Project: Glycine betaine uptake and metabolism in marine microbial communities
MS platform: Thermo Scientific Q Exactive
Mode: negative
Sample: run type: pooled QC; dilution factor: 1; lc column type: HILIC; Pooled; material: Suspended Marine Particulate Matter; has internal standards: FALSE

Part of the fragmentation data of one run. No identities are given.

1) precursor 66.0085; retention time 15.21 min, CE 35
(50.776,3)
(59.072,3)
(66.009,100)

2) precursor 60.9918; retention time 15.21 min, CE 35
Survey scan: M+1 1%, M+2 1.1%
(60.992,100)

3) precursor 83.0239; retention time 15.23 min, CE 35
(79.037,2)
(83.024,100)

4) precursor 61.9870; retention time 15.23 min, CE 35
(61.987,100)
(61.995,17)

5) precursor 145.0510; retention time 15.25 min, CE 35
(100.925,16)
(101.060,10)
(118.040,100)
(145.051,24)

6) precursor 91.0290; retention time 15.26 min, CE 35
(50.002,28)
(59.966,11)
(74.990,100)
(91.029,50)

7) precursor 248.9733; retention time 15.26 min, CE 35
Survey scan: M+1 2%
(248.973,100)

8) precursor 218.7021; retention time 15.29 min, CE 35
(51.915,63)
(78.061,72)
(92.124,71)
(93.953,100)
(117.052,69)
(196.834,78)
(211.937,82)

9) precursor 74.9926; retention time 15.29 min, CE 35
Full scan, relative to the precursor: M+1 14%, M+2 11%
(59.966,4)
(62.007,1)
(74.993,100)

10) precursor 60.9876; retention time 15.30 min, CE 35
(60.992,100)

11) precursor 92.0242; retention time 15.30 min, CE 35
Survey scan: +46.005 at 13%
(50.002,13)
(65.013,100)
(75.989,13)
(86.029,5)
(92.024,65)

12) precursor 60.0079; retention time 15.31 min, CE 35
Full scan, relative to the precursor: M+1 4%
(59.984,55)
(60.008,100)

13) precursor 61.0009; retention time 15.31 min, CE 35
(60.992,100)

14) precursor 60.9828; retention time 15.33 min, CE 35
(60.992,100)

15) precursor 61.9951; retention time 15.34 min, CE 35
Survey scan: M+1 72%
(61.987,100)
(61.995,18)

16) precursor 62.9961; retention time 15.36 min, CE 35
(62.996,100)

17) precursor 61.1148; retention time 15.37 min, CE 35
(60.992,100)

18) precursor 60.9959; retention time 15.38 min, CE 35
(60.992,100)

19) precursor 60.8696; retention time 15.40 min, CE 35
(60.992,100)

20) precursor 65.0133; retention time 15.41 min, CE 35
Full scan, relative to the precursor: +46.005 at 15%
(50.600,1)
(51.295,1)
(58.377,1)
(65.013,100)

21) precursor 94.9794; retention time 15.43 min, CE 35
(76.969,100)
(94.979,47)

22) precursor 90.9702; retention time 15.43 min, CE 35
(50.002,23)
(59.966,10)
(64.018,3)
(74.990,88)
(90.970,100)

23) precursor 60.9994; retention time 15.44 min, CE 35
(60.992,100)

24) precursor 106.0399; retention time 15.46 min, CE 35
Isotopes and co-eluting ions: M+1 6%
(59.995,2)
(64.018,15)
(65.013,18)
(76.877,1)
(79.089,1)
(87.924,1)
(106.040,100)

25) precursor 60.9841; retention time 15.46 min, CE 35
(60.992,100)

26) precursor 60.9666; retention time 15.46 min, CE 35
(60.992,100)

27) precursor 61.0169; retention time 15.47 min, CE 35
(60.992,100)

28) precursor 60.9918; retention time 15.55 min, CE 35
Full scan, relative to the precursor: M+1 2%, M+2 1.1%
(60.992,100)

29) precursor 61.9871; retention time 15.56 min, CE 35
(61.987,100)
(61.995,17)

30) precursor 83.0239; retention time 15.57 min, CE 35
(57.900,2)
(65.013,2)
(83.024,100)

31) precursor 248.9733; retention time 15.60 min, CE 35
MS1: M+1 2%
(217.719,1)
(248.973,100)

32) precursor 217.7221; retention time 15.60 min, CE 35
(56.221,83)
(60.850,88)
(62.897,79)
(91.553,81)
(98.945,94)
(100.125,81)
(135.743,100)
(192.272,83)
(205.591,92)

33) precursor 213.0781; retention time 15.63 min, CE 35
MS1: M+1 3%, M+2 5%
(63.961,18)
(64.969,45)
(65.968,3)
(92.049,6)
(93.053,8)
(134.027,1)
(136.043,6)
(137.046,3)
(141.001,5)
(142.004,6)
(146.097,2)
(147.100,17)
(148.112,2)
(149.116,31)
(156.012,2)
(157.016,3)
(213.078,100)

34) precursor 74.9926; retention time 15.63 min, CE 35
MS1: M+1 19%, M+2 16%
(59.966,3)
(64.955,1)
(70.945,1)
(74.993,100)

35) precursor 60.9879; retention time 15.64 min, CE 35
(60.992,100)

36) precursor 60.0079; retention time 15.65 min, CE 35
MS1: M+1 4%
(59.984,55)
(60.008,100)

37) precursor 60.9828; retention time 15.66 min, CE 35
(60.992,100)

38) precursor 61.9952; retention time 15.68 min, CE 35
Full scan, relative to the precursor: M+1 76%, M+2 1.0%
(61.987,100)
(61.995,18)

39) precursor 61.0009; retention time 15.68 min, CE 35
(60.992,100)

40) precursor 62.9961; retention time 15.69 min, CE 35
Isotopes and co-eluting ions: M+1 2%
(62.996,100)

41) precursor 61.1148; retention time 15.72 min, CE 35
(60.992,100)

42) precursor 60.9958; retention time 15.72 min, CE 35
(60.992,100)

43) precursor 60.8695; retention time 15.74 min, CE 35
(60.992,100)

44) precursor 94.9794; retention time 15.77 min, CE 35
(76.969,100)
(94.979,49)

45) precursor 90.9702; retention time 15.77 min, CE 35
(50.002,23)
(59.966,9)
(63.001,3)
(64.018,4)
(74.990,81)
(90.970,100)

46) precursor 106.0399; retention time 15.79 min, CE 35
(52.051,1)
(59.995,2)
(64.018,15)
(65.013,20)
(75.040,1)
(96.098,1)
(106.040,100)

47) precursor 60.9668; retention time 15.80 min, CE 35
(60.992,100)

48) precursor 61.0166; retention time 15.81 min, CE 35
(60.992,100)

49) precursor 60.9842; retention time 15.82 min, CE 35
(60.992,100)

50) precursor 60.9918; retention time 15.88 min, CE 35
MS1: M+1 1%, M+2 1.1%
(60.967,1)
(60.992,100)

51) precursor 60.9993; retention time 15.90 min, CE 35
(60.967,1)
(60.992,100)
(61.017,1)
